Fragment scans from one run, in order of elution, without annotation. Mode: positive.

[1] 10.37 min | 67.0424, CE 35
51.0663:999

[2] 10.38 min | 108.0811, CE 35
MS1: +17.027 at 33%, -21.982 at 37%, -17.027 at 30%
67.0549:13 108.0811:999

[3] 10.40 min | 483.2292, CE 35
59.0612:999 74.0911:45 195.0236:51 216.8464:178 216.8599:151 252.9778:53 256.9608:50 273.2837:86 322.1448:55 363.9226:47 413.0074:64 424.0557:49 434.8282:46

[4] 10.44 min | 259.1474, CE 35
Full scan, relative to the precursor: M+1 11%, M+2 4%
57.0706:56 74.0655:68 212.9763:999 217.1593:118 217.9944:154 235.9923:783 254.0030:773

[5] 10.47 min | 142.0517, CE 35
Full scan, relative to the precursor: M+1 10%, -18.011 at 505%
56.9656:174 59.9309:164 63.0256:159 64.9382:161 70.9192:223 73.9133:174 73.9696:184 96.0531:381 118.9678:410 136.9965:999

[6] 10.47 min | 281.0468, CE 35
177.0095:387 190.9561:117 195.0197:210 208.9670:212 217.0044:110 228.9157:159 235.0149:999 252.9777:433 253.0255:168 254.9288:109 257.9409:122 257.9981:139 258.0310:300 272.9619:100

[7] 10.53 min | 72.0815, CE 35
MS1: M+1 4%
53.0393:7 55.0550:238 56.0503:6 57.0581:80 72.0815:999

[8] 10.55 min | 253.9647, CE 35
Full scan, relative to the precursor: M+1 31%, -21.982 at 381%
68.0527:47 131.1111:37 208.0329:37 212.9384:948 219.1395:151 230.9489:999 248.9473:178 253.9651:171

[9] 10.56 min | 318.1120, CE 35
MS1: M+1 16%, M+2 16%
219.0179:96 220.2444:101 230.0330:124 248.0439:436 254.0336:201 270.0649:129 272.0437:140 272.0806:112 277.0774:90 288.0741:140 290.0908:620 295.0966:633 313.1067:999 318.1133:141

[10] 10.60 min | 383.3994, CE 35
70.9968:360 73.9351:374 73.9698:388 73.9912:405 74.0746:384 166.0827:352 193.1338:999 217.1006:341 248.9472:550 258.9820:390 266.9576:888 283.1948:371 308.9353:490 381.2969:428

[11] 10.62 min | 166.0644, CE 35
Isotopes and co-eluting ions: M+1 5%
82.0145:112 84.0120:92 100.0248:809 102.0224:956 118.0352:554 120.0145:320 120.0328:821 125.0381:107 138.0248:120 138.0432:77 141.0509:59 143.0303:999 143.0484:131 161.0408:341

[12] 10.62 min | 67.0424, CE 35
54.0968:489 67.0424:999

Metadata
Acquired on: Q Exactive
Sample: method: HILIC positive mode DDA; material: standard mix of compounds in water; run type: standard; sample source: Standards; chromatography: HILIC; SeQuant ZIC- pHILIC (150 x 2.1mm,5um)
Title: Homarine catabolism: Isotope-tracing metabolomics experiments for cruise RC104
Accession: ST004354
